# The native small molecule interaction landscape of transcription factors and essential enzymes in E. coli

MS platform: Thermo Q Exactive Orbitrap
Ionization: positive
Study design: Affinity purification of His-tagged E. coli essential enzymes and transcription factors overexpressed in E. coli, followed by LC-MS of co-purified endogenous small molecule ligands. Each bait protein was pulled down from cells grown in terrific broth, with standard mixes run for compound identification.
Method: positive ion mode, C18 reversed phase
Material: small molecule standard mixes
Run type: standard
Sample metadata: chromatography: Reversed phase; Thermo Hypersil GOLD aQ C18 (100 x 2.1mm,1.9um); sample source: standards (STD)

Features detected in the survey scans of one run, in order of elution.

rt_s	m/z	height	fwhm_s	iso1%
39	319.036	3.6e5	5	-
39	341.915	2.9e5	11	-
39	307.879	2.8e5	13	-
39	249.004	2.6e5	14	-
39	244.867	2.3e5	35	-
39	170.990	1.8e5	39	-
39	500.971	1.3e5	4	-
39	306.842	1.1e5	90	-
39	277.881	1.0e5	32	-
39	294.955	7.3e4	11	-
39	187.002	7.2e4	15	-
40	158.974	2.7e5	88	-
40	291.011	1.8e5	7	-
40	277.917	1.1e5	13	-
40	335.838	8.9e4	65	-
40	202.873	7.8e4	95	-
41	319.965	2.5e5	6	-
41	408.947	2.5e5	7	-
41	352.981	1.9e5	7	-
41	329.976	1.6e5	4	-
41	424.777	1.4e5	60	-
41	272.972	9.9e4	6	-
41	262.983	8.7e4	145	-
41	150.969	8.5e4	92	-
41	263.902	8.2e4	27	-
41	226.984	6.4e4	13	-
41	338.930	4.6e4	9	-
42	232.975	3.8e5	13	-
42	360.894	2.9e5	14	-
42	246.990	2.5e5	9	-
42	217.028	2.3e5	10	-
42	198.991	1.3e5	10	-
42	245.982	1.1e5	9	-
42	348.943	1.0e5	11	-
42	373.902	9.3e4	10	-
42	418.905	9.2e4	8	-
42	245.023	8.8e4	11	-
42	258.995	8.0e4	8	-
42	212.997	7.9e4	10	-
42	318.982	7.8e4	10	-
42	437.900	5.8e4	4	-
42	180.981	5.8e4	11	-
42	344.949	5.5e4	12	-
42	341.831	4.9e4	26	-
42	481.725	4.3e4	6	-
43	330.933	3.1e5	11	-
43	430.858	1.3e5	12	-
43	242.959	8.2e4	13	-
43	159.946	7.5e4	74	-
43	265.967	6.6e4	37	-
43	446.902	6.2e4	8	-
43	223.931	6.1e4	53	-
43	268.869	5.1e4	53	-
43	204.016	5.0e4	110	-
43	362.959	4.7e4	8	-
44	218.011	3.8e5	5	-
44	305.985	2.8e5	6	-
44	200.001	2.5e5	5	-
44	423.945	2.0e5	4	-
44	188.050	1.6e5	5	-
44	232.027	1.4e5	5	-
44	262.042	1.3e5	4	-
44	329.958	1.2e5	4	-
44	294.059	1.1e5	4	-
44	260.970	9.6e4	14	-
44	157.990	8.3e4	4	-
44	257.888	7.2e4	25	-
44	356.941	5.8e4	8	-
44	181.903	4.5e4	21	-
44	248.862	4.4e4	10	-
45	250.956	2.0e5	57	-
45	365.855	1.6e5	68	-
45	210.948	1.1e5	135	-
45	262.893	5.2e4	54	-
45	222.103	4.5e4	9	-
46	196.933	3.6e5	68	-
46	379.834	3.3e5	58	-
46	179.880	1.5e5	129	-
46	196.920	1.2e5	66	-
46	294.891	1.2e5	53	-
46	168.938	1.1e5	56	-
46	266.873	9.4e4	113	-
46	382.907	8.2e4	53	-
46	266.974	8.0e4	56	-
46	377.839	4.6e4	51	-
46	219.869	4.2e4	87	-
46	377.806	3.8e4	22	-
47	363.790	3.1e5	105	-
47	201.865	1.6e5	146	-
47	351.840	1.1e5	57	-
47	228.917	7.6e4	57	-
47	234.912	7.1e4	34	-
47	249.886	7.0e4	62	-
47	330.327	7.0e4	51	-
47	336.922	6.8e4	4	-
47	282.899	5.0e4	18	-
47	482.791	5.0e4	6	-
47	417.117	3.2e5	4	-
47	241.022	2.2e5	7	-
47	332.842	1.3e5	70	-
47	161.073	1.1e5	5	-
47	276.910	9.6e4	52	-
47	237.008	6.8e4	5	-
48	247.022	3.8e5	5	-
48	197.003	3.3e5	4	-
48	275.017	2.9e5	5	-
48	229.029	2.5e5	6	-
48	279.011	1.4e5	5	-
48	374.941	1.4e5	4	-
48	277.028	1.1e5	5	-
48	171.023	1.0e5	5	-
48	168.925	8.6e4	100	-
48	291.897	5.8e4	17	-
49	332.949	3.4e5	6	-
49	187.018	3.3e5	6	-
49	346.964	3.0e5	5	-
49	298.894	2.6e5	5	-
49	211.977	2.5e5	6	-
49	414.863	2.3e5	5	-
49	316.904	2.1e5	6	-
49	229.988	1.7e5	5	-
49	264.996	1.6e5	5	-
49	297.886	1.5e5	4	-
49	343.892	1.5e5	5	-
49	313.930	1.2e5	5	-
49	315.897	1.2e5	5	-
49	402.911	1.1e5	5	-
49	170.015	1.1e5	5	-
49	215.972	1.0e5	4	-
49	358.898	9.7e4	8	-
49	392.952	9.2e4	4	-
49	307.025	9.1e4	4	-
49	169.008	9.0e4	4	-
49	211.941	8.6e4	4	-
49	198.969	8.2e4	6	-
49	224.948	7.4e4	4	-
49	210.992	6.7e4	4	-
49	225.928	6.2e4	68	-
49	239.946	5.5e4	14	-
49	311.167	4.0e4	17	-
51	318.792	3.5e5	130	-
51	205.029	6.2e4	22	-
51	195.027	5.1e4	42	-
51	280.935	4.9e4	10	-
51	344.861	4.9e4	87	-
51	267.871	3.7e4	19	-
52	230.959	2.3e5	13	-
52	316.797	7.4e4	123	-
53	181.987	7.6e4	93	-
53	202.964	7.4e4	24	-
53	232.923	7.2e4	165	-
53	328.872	3.8e4	17	-
53	222.103	3.2e4	15	-
54	192.972	1.0e5	115	-
54	217.105	4.5e4	14	-
54	363.827	4.2e4	12	-
55	349.811	1.2e5	104	-
55	393.851	1.2e5	84	-
55	276.874	3.7e4	10	-
55	386.820	3.2e4	11	-
56	375.840	3.6e4	37	-
56	394.859	3.5e4	10	-
56	157.970	3.4e4	12	-
57	225.931	6.3e4	62	-
57	233.011	4.3e4	19	-
57	380.882	3.6e4	13	-
57	175.989	3.3e4	14	-
57	163.018	3.2e4	34	-
58	263.876	1.4e5	114	-
58	408.788	1.4e5	96	-
58	250.993	5.8e4	53	-
58	191.881	4.8e4	112	-
58	159.982	3.1e4	6	-
58	225.886	2.9e4	12	-
59	266.938	2.4e5	120	-
59	384.819	1.9e5	104	-
59	189.034	4.4e4	51	-
59	194.904	3.7e4	14	-
59	334.809	3.2e4	14	-
59	213.886	3.0e4	7	-
60	251.951	2.2e5	97	-
60	502.846	1.3e5	40	-
60	482.833	5.9e4	53	-
60	531.800	5.6e4	37	-
60	174.900	4.0e4	87	-
60	336.931	3.6e4	41	-
60	196.883	3.4e4	11	-
60	454.837	3.3e4	11	-
60	406.842	3.1e4	9	-
60	442.743	3.1e4	8	-
61	159.013	2.1e5	134	-
61	361.795	6.4e4	101	-
61	473.893	4.4e4	29	-
61	268.923	4.2e4	78	-
61	399.911	3.4e4	32	-
61	396.877	3.3e4	11	-
62	354.858	3.0e5	63	-
62	318.864	1.5e5	101	-
62	208.982	1.2e5	82	-
62	189.978	4.2e4	44	-
